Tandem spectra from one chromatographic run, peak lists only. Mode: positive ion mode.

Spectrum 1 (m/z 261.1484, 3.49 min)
m/z (Th) | 71.9551 | 98.9768 | 99.9795 | 100.9574 | 101.9525 | 116.9153 | 139.0059 | 140.0022 | 141.0069 | 141.0404 | 158.9971 | 159.0319 | 159.9664 | 160.0005 | 160.0346 | 177.0751 | 178.0613 | 200.0598 | 200.9423 | 201.0038 | 201.0620 | 201.0966 | 203.1202 | 216.1307 | 219.0746 | 219.9613 | 220.0555 | 220.0991
rel. int. | 4 | 100 | 29 | 4 | 4 | 5 | 6 | 20 | 21 | 18 | 21 | 28 | 4 | 16 | 33 | 3 | 9 | 9 | 7 | 7 | 21 | 6 | 7 | 3 | 6 | 3 | 3 | 6

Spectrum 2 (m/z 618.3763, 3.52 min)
m/z (Th) | 88.1135 | 133.1009 | 441.3171 | 531.2801 | 558.2842 | 559.1609 | 559.1767 | 573.4596 | 577.2028 | 601.2692 | 618.3791
rel. int. | 25 | 1 | 2 | 2 | 1 | 1 | 1 | 1 | 3 | 1 | 100

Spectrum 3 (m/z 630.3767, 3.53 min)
m/z (Th) | 100.1137 | 119.0854 | 133.0644 | 235.1497 | 263.1273 | 317.1794 | 332.1536 | 350.1701 | 397.1991 | 411.1702 | 508.1487 | 518.9955 | 531.2750 | 542.2731 | 570.4200 | 612.4824 | 613.3786 | 630.3795
rel. int. | 15 | 7 | 3 | 2 | 1 | 2 | 3 | 1 | 7 | 5 | 1 | 2 | 35 | 4 | 3 | 3 | 1 | 100

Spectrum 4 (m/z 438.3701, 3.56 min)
m/z (Th) | 88.1147 | 89.0606 | 112.9990 | 113.1386 | 127.0844 | 133.0861 | 149.0195 | 150.0273 | 151.0264 | 169.0284 | 171.1176 | 195.1192 | 238.1488 | 239.1494 | 256.9738 | 281.1572 | 309.1950 | 351.2085 | 392.2845 | 393.2859 | 393.3011 | 397.2722 | 397.2903 | 403.3473 | 403.3724 | 421.2628 | 421.3158 | 421.3557
rel. int. | 16 | 13 | 5 | 11 | 4 | 31 | 24 | 31 | 24 | 33 | 4 | 14 | 7 | 70 | 5 | 6 | 6 | 4 | 19 | 62 | 14 | 9 | 14 | 16 | 5 | 16 | 18 | 100

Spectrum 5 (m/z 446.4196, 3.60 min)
m/z (Th) | 109.1028 | 127.1131 | 136.0850 | 165.0915 | 177.0945 | 208.1853 | 248.1578 | 279.2299 | 297.0831 | 317.1991 | 345.1946 | 363.1771 | 365.3453 | 382.3640 | 383.3508 | 401.3660 | 428.3626 | 429.1966 | 429.2867 | 446.4189
rel. int. | 11 | 3 | 3 | 17 | 2 | 2 | 6 | 3 | 2 | 3 | 4 | 3 | 15 | 3 | 29 | 7 | 100 | 3 | 9 | 6

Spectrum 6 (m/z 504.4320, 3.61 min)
m/z (Th) | 59.0609 | 88.1139 | 114.0910 | 119.0855 | 133.0646 | 145.1005 | 149.0232 | 165.0963 | 205.1246 | 313.2623 | 323.2292 | 324.2309 | 327.2839 | 337.2090 | 384.2527 | 391.2787 | 421.2056 | 421.2265 | 424.3579 | 428.3649 | 446.3652 | 446.3845 | 469.3490 | 469.3691 | 487.2775 | 487.3009 | 487.3414 | 504.4278
rel. int. | 3 | 13 | 5 | 4 | 10 | 2 | 5 | 3 | 4 | 4 | 6 | 12 | 3 | 3 | 2 | 5 | 3 | 2 | 4 | 100 | 18 | 25 | 28 | 6 | 3 | 5 | 7 | 40

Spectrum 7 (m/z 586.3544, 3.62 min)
m/z (Th) | 119.0848 | 133.0679 | 196.1201 | 196.1498 | 199.1659 | 253.2126 | 281.2346 | 413.2703 | 435.3163 | 526.1398 | 527.3490 | 567.5223 | 569.3268 | 569.3843 | 569.4088 | 569.4523
rel. int. | 31 | 4 | 7 | 10 | 7 | 10 | 6 | 41 | 10 | 5 | 11 | 23 | 100 | 66 | 12 | 11

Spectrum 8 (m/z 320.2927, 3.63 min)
m/z (Th) | 88.1090 | 97.0650 | 98.9761 | 102.1296 | 113.0637 | 123.0843 | 140.0120 | 158.9960 | 159.0325 | 200.0544 | 219.0952 | 236.1006 | 237.1312 | 237.1591 | 237.1737 | 260.0467 | 260.0945 | 261.1267 | 278.1464 | 278.1835 | 303.1276 | 303.1866 | 303.2063 | 303.2898 | 320.2919
rel. int. | 4 | 2 | 4 | 3 | 3 | 2 | 3 | 2 | 3 | 12 | 12 | 6 | 6 | 2 | 3 | 1 | 7 | 3 | 4 | 3 | 3 | 5 | 1 | 3 | 100

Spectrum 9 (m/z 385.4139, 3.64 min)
m/z (Th) | 59.0621 | 88.1128 | 101.1042 | 102.1279 | 105.0692 | 143.1279 | 173.0798 | 213.0909 | 225.1168 | 298.1707 | 298.2236 | 302.1945 | 308.3075 | 324.3177 | 324.9725 | 325.1532 | 326.2957 | 340.2786 | 367.2343 | 368.2696 | 368.3608 | 368.3847 | 385.4158
rel. int. | 12 | 100 | 5 | 3 | 2 | 3 | 6 | 4 | 3 | 5 | 5 | 4 | 4 | 3 | 4 | 4 | 3 | 3 | 5 | 8 | 14 | 3 | 23

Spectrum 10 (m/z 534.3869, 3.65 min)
m/z (Th) | 88.1128 | 115.0927 | 119.0840 | 143.1237 | 143.1667 | 144.1148 | 223.1306 | 283.1709 | 291.1568 | 299.1637 | 397.0473 | 427.0930 | 439.0974 | 439.1310 | 447.2803 | 451.2861 | 474.2673 | 517.2191 | 517.2339 | 534.3934
rel. int. | 36 | 1 | 2 | 1 | 1 | 2 | 1 | 1 | 2 | 3 | 13 | 1 | 3 | 7 | 3 | 6 | 1 | 2 | 4 | 100

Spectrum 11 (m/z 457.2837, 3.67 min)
m/z (Th) | 155.0359 | 173.0440 | 285.1705 | 289.1045 | 323.2166 | 323.2470 | 337.2411 | 345.1634 | 345.1714 | 397.2526 | 397.2865 | 397.2995 | 401.2251 | 457.2828
rel. int. | 8 | 8 | 3 | 14 | 17 | 8 | 40 | 20 | 4 | 9 | 8 | 60 | 92 | 100

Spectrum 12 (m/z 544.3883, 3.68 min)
m/z (Th) | 88.1131 | 135.0758 | 184.0734 | 219.1759 | 227.0744 | 227.0871 | 401.2361 | 459.3573 | 484.1015 | 484.1215 | 509.3208 | 509.4180 | 544.3951
rel. int. | 15 | 1 | 1 | 3 | 1 | 2 | 2 | 2 | 4 | 1 | 1 | 8 | 100

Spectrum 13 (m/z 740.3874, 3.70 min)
m/z (Th) | 88.1128 | 304.0804 | 413.2722 | 414.2732 | 522.2498 | 619.3829 | 655.4365 | 657.3248 | 677.3890 | 680.3383 | 699.2344 | 699.2701
rel. int. | 33 | 22 | 31 | 56 | 6 | 13 | 10 | 6 | 7 | 13 | 100 | 36

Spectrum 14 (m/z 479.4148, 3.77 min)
m/z (Th) | 88.1133 | 89.1162
rel. int. | 100 | 23

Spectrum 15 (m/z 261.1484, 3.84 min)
m/z (Th) | 54.9886 | 98.9774 | 99.9785 | 104.9902 | 141.0054 | 141.0457 | 143.0516 | 158.9975 | 159.0429 | 160.0019 | 160.0332 | 201.0574 | 201.0705 | 201.0975
rel. int. | 9 | 100 | 58 | 16 | 5 | 49 | 9 | 15 | 20 | 10 | 5 | 17 | 11 | 17

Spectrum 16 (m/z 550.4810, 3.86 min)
m/z (Th) | 97.0637 | 113.0977 | 135.1135 | 137.1332 | 318.1146 | 403.3572 | 421.3489 | 430.2473 | 490.2157 | 490.2523 | 497.4153 | 497.4389 | 515.4197 | 515.4425 | 515.4637 | 533.4647 | 550.4756
rel. int. | 3 | 11 | 4 | 5 | 25 | 2 | 10 | 3 | 2 | 19 | 10 | 7 | 20 | 11 | 4 | 100 | 61

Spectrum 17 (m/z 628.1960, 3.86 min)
m/z (Th) | 73.0484 | 207.0326 | 223.0647 | 241.0751 | 266.9991 | 281.0517 | 297.0833 | 341.0182 | 355.0701 | 371.1011 | 429.0887 | 445.1212 | 593.1578 | 611.1656 | 628.1959
rel. int. | 2 | 7 | 24 | 2 | 20 | 21 | 8 | 19 | 94 | 100 | 15 | 28 | 9 | 4 | 57

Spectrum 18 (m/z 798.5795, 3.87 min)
m/z (Th) | 149.0236 | 167.0339 | 184.0738 | 261.1492 | 279.1606 | 391.2854 | 780.5536
rel. int. | 12 | 3 | 20 | 2 | 5 | 60 | 100

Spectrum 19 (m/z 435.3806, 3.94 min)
m/z (Th) | 84.0835 | 88.1151 | 114.0278 | 120.0889 | 127.0847 | 149.0196 | 165.0312 | 197.1039 | 250.1519 | 312.3089 | 352.1851 | 352.2034 | 352.2263 | 399.3735 | 417.3715 | 418.1861 | 435.3789
rel. int. | 26 | 17 | 10 | 3 | 3 | 14 | 26 | 6 | 7 | 20 | 30 | 60 | 13 | 30 | 73 | 28 | 100

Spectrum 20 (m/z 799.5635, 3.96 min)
m/z (Th) | 113.1327 | 149.0237 | 150.0273 | 167.0347 | 168.0382 | 184.0737 | 261.1482 | 262.1515 | 279.1600 | 280.1631 | 391.2836 | 392.2884 | 408.3142 | 409.3276 | 413.2655 | 781.5569 | 799.5740
rel. int. | 3 | 29 | 6 | 10 | 2 | 14 | 5 | 2 | 11 | 6 | 100 | 85 | 3 | 17 | 24 | 67 | 76

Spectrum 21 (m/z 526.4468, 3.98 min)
m/z (Th) | 88.1143 | 89.0590 | 102.1328 | 133.0877 | 177.1075 | 327.1927 | 341.1820 | 397.0984 | 413.2506 | 413.2737 | 466.3186 | 473.4376 | 491.4394 | 509.1953 | 509.3880 | 509.4198 | 509.4517 | 526.4420
rel. int. | 51 | 2 | 4 | 2 | 5 | 10 | 13 | 1 | 1 | 8 | 2 | 15 | 7 | 2 | 2 | 5 | 3 | 100

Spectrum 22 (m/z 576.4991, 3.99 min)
m/z (Th) | 81.0713 | 95.0861 | 109.1012 | 137.1326 | 173.1331 | 209.1507 | 223.1703 | 261.2219 | 279.2316 | 305.2446 | 375.3287 | 447.3459 | 523.4514 | 541.4598 | 559.4709 | 576.4946
rel. int. | 2 | 3 | 2 | 3 | 2 | 3 | 2 | 2 | 70 | 2 | 3 | 5 | 5 | 12 | 100 | 89

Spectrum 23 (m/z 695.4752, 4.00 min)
m/z (Th) | 163.1118 | 219.1736 | 242.1096 | 408.2616 | 413.2746 | 460.2792 | 489.1723 | 579.5239 | 580.5320 | 613.4310 | 622.3649 | 635.1696 | 635.2212 | 635.2924 | 635.3386 | 635.3920 | 651.3819 | 659.3845 | 677.4053 | 678.4275 | 678.4549 | 695.4692
rel. int. | 4 | 100 | 6 | 4 | 3 | 6 | 3 | 2 | 88 | 5 | 4 | 2 | 3 | 6 | 4 | 3 | 2 | 3 | 3 | 15 | 32 | 76

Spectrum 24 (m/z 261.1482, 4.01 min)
m/z (Th) | 98.9769 | 99.9799 | 116.9932 | 139.9935 | 141.0023 | 141.0418 | 159.0348 | 159.9924 | 160.0379 | 200.9767 | 201.0598
rel. int. | 100 | 15 | 7 | 21 | 11 | 34 | 34 | 23 | 29 | 9 | 4

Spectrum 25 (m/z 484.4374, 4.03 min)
m/z (Th) | 85.0304 | 102.1322 | 123.1137 | 145.0975 | 159.1179 | 449.3838 | 484.4330
rel. int. | 8 | 3 | 1 | 4 | 3 | 3 | 100

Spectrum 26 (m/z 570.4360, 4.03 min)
m/z (Th) | 133.0680 | 177.0910 | 177.1144 | 180.0600 | 371.2017 | 371.2184 | 371.2271 | 385.2044 | 385.2288 | 489.4629 | 499.4450 | 499.4719 | 503.4447 | 507.4717 | 517.4521 | 517.4686 | 535.4725 | 553.4354 | 553.4769 | 570.4362
rel. int. | 8 | 41 | 2 | 2 | 3 | 4 | 2 | 4 | 1 | 14 | 2 | 1 | 1 | 6 | 2 | 8 | 8 | 1 | 5 | 100

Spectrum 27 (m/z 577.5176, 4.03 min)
m/z (Th) | 81.0730 | 119.0846 | 151.1471 | 195.1411 | 243.2054 | 279.2332 | 280.2340 | 291.2385 | 305.2580 | 306.2474 | 336.2962 | 376.3380 | 391.3554 | 413.2689 | 448.3529 | 449.3539 | 463.3776 | 523.4522 | 524.4597 | 532.2696 | 541.4581 | 542.4431 | 542.4713 | 559.4723 | 559.4901 | 560.4760
rel. int. | 3 | 2 | 2 | 3 | 3 | 26 | 27 | 2 | 4 | 2 | 3 | 3 | 5 | 10 | 5 | 3 | 3 | 6 | 4 | 8 | 3 | 2 | 13 | 6 | 3 | 100

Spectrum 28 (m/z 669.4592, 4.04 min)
m/z (Th) | 59.0655 | 219.1741 | 238.1652 | 279.0916 | 279.1994 | 413.2681 | 596.3716 | 609.4083 | 652.3719
rel. int. | 4 | 100 | 2 | 20 | 6 | 3 | 30 | 13 | 10

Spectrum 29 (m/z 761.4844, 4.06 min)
m/z (Th) | 179.1064 | 203.1420 | 219.1746 | 688.3957 | 744.4566 | 761.4835
rel. int. | 4 | 2 | 92 | 3 | 11 | 100

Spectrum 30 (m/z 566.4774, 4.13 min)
m/z (Th) | 88.1135 | 147.1171 | 161.1323 | 369.3523
rel. int. | 12 | 2 | 3 | 100

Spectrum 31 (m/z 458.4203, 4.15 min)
m/z (Th) | 88.0783 | 88.1138 | 155.0259 | 286.1906 | 315.1880 | 375.2402 | 398.2933 | 405.3716 | 409.3255 | 441.2783 | 458.4176
rel. int. | 3 | 100 | 2 | 5 | 5 | 2 | 17 | 5 | 5 | 4 | 68

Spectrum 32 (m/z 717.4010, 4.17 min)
m/z (Th) | 119.0873 | 120.0925 | 184.0738 | 432.2274 | 463.3165 | 463.3368 | 498.1955 | 540.2863 | 565.3076 | 566.3087 | 597.2094 | 619.4197 | 621.4200 | 632.2543 | 639.1419 | 655.1570 | 657.1690 | 657.2961 | 657.3290 | 659.2928 | 673.3008 | 700.3652 | 700.3917
rel. int. | 5 | 5 | 100 | 22 | 22 | 26 | 10 | 12 | 7 | 34 | 15 | 22 | 4 | 4 | 8 | 4 | 8 | 34 | 11 | 23 | 12 | 70 | 8

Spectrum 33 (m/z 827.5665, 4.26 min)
m/z (Th) | 100.1146 | 149.0183 | 149.0294 | 184.0760 | 185.0745 | 279.1616 | 304.0241 | 391.2835 | 391.3028 | 392.2811 | 392.2963 | 413.2759 | 436.3467 | 437.1838 | 437.2055 | 437.3474 | 478.3928 | 664.3684 | 669.4993 | 678.3745 | 745.4564 | 767.4681 | 768.4925 | 778.4453 | 783.4014 | 791.5784 | 809.5249 | 809.5933
rel. int. | 7 | 5 | 3 | 25 | 6 | 10 | 3 | 24 | 3 | 9 | 9 | 13 | 50 | 11 | 3 | 59 | 4 | 18 | 5 | 3 | 4 | 100 | 16 | 4 | 5 | 7 | 8 | 40

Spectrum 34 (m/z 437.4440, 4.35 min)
m/z (Th) | 71.0887 | 88.1132 | 113.1328 | 149.0237 | 150.0269 | 167.0338 | 168.0371 | 256.9663 | 261.1502 | 262.1518 | 279.1607 | 280.1613 | 317.1750 | 318.1844 | 350.3421 | 377.2741 | 391.2870 | 392.2883 | 419.3917 | 420.3150 | 437.4492
rel. int. | 3 | 14 | 2 | 69 | 33 | 11 | 6 | 2 | 3 | 4 | 6 | 11 | 2 | 3 | 4 | 4 | 9 | 100 | 4 | 3 | 9

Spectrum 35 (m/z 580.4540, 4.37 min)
m/z (Th) | 147.1166 | 161.1355 | 184.0746 | 301.2847 | 363.2190 | 383.3682 | 527.4717 | 545.4910 | 562.4929 | 563.3647 | 563.4535 | 563.4948 | 563.5169 | 580.4471
rel. int. | 2 | 3 | 3 | 3 | 3 | 100 | 2 | 7 | 12 | 3 | 5 | 9 | 3 | 77

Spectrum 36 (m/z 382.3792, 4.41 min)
m/z (Th) | 58.0639 | 59.0634 | 81.0694 | 88.1142 | 102.1308 | 109.1040 | 116.1081 | 119.0880 | 168.0584 | 212.1417 | 213.1151 | 213.1306 | 228.1381 | 280.1023 | 281.1579 | 295.1977 | 295.2179 | 307.3044 | 322.1795 | 324.3161 | 340.1936 | 365.2850 | 365.3136
rel. int. | 13 | 100 | 5 | 92 | 29 | 12 | 12 | 13 | 30 | 8 | 8 | 17 | 26 | 48 | 39 | 81 | 10 | 30 | 82 | 31 | 64 | 77 | 77

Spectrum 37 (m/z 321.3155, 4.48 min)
m/z (Th) | 84.0800 | 95.0835 | 98.9761 | 127.0861 | 156.9664 | 178.0970 | 195.0542 | 220.1141 | 238.1160 | 238.1499 | 251.1874 | 260.9678 | 262.1593 | 303.3139 | 321.3170
rel. int. | 8 | 4 | 4 | 2 | 2 | 10 | 5 | 5 | 6 | 26 | 3 | 12 | 6 | 18 | 100

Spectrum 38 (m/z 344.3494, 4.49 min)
m/z (Th) | 77.0407 | 88.1133 | 98.9853 | 133.0881 | 152.0633 | 153.0688 | 174.9902 | 215.0224 | 233.0340 | 251.0035 | 251.0436 | 326.9940 | 327.0110 | 327.0788 | 327.2019 | 344.3503
rel. int. | 2 | 4 | 10 | 3 | 3 | 4 | 13 | 4 | 2 | 9 | 4 | 4 | 16 | 100 | 10 | 78

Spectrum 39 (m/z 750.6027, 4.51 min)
m/z (Th) | 184.0698 | 360.3239 | 413.2677 | 750.5974
rel. int. | 3 | 3 | 100 | 22

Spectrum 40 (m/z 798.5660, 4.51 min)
m/z (Th) | 149.0230 | 167.0320 | 184.0732 | 279.1579 | 391.2841 | 780.5484 | 798.5589
rel. int. | 6 | 2 | 25 | 4 | 30 | 96 | 100

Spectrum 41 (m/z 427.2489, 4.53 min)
m/z (Th) | 101.1081 | 164.9851 | 179.0009 | 194.9937 | 219.0288 | 247.0634 | 261.0844 | 329.1350 | 427.2553
rel. int. | 5 | 18 | 35 | 5 | 2 | 15 | 9 | 4 | 100

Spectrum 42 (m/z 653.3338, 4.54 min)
m/z (Th) | 211.0473 | 262.9819 | 297.1370 | 353.1955 | 413.2742 | 447.1567 | 447.1716 | 575.3067 | 597.1328 | 621.3095 | 622.2827 | 653.3358
rel. int. | 4 | 1 | 1 | 7 | 11 | 18 | 9 | 6 | 5 | 4 | 2 | 100

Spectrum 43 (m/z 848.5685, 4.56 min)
m/z (Th) | 184.0734 | 665.5041 | 789.4658 | 789.4930 | 830.5699 | 848.5756
rel. int. | 20 | 4 | 1 | 4 | 69 | 100

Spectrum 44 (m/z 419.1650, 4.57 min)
m/z (Th) | 57.0713 | 58.0756 | 71.0909 | 85.1045 | 127.1502 | 128.9482 | 147.0165 | 147.1151 | 148.1224 | 149.0240 | 167.0331 | 215.1416 | 217.1373 | 217.1526 | 224.0570 | 225.0583 | 230.0051 | 273.2168 | 275.1680 | 279.1145 | 281.1216 | 293.1720 | 307.0422 | 337.1794 | 362.0897 | 363.0908 | 363.1046 | 419.1649
rel. int. | 1 | 1 | 3 | 2 | 6 | 1 | 1 | 4 | 4 | 12 | 2 | 3 | 1 | 3 | 1 | 4 | 2 | 1 | 2 | 3 | 3 | 4 | 1 | 9 | 2 | 2 | 6 | 100

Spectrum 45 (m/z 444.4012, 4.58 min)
m/z (Th) | 111.0423 | 165.0864 | 174.1458 | 233.1894 | 277.2207 | 315.1827 | 399.2508 | 427.3149 | 427.3639 | 444.4014
rel. int. | 8 | 4 | 12 | 9 | 8 | 3 | 15 | 62 | 16 | 100

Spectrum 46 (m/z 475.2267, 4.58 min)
m/z (Th) | 147.0208 | 147.1146 | 148.0241 | 149.0279 | 165.0313 | 215.1423 | 223.0492 | 230.0062 | 231.0115 | 279.1127 | 305.0374 | 307.0341 | 335.1765 | 361.0955 | 362.1055 | 363.0976 | 417.1591 | 418.1635 | 419.1650 | 475.2274
rel. int. | 9 | 2 | 4 | 3 | 4 | 2 | 4 | 2 | 3 | 5 | 3 | 2 | 11 | 5 | 3 | 6 | 19 | 35 | 100 | 57

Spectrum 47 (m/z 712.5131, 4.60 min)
m/z (Th) | 88.1133 | 89.1150 | 184.0722 | 621.2806 | 621.3098 | 643.2944 | 644.2947 | 694.3668 | 712.5178
rel. int. | 29 | 2 | 1 | 5 | 18 | 11 | 2 | 54 | 100

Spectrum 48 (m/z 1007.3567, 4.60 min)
m/z (Th) | 315.0609 | 463.0383 | 479.0879 | 621.3221 | 622.3118 | 643.2873 | 895.2249 | 945.1005 | 951.2999 | 1007.3477
rel. int. | 1 | 2 | 4 | 1 | 1 | 1 | 29 | 1 | 19 | 100

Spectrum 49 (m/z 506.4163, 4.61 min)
m/z (Th) | 88.0751 | 88.1136 | 223.0474 | 377.0960 | 377.1848 | 433.1695 | 433.2400 | 489.2080 | 489.3119 | 506.4117
rel. int. | 5 | 100 | 15 | 25 | 30 | 11 | 11 | 48 | 23 | 11

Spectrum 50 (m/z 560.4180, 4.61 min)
m/z (Th) | 88.1121
rel. int. | 100

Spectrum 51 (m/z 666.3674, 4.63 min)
m/z (Th) | 335.1772 | 433.1536 | 453.1243 | 509.1839 | 565.2485 | 621.3097 | 666.3665
rel. int. | 2 | 3 | 3 | 13 | 9 | 100 | 83

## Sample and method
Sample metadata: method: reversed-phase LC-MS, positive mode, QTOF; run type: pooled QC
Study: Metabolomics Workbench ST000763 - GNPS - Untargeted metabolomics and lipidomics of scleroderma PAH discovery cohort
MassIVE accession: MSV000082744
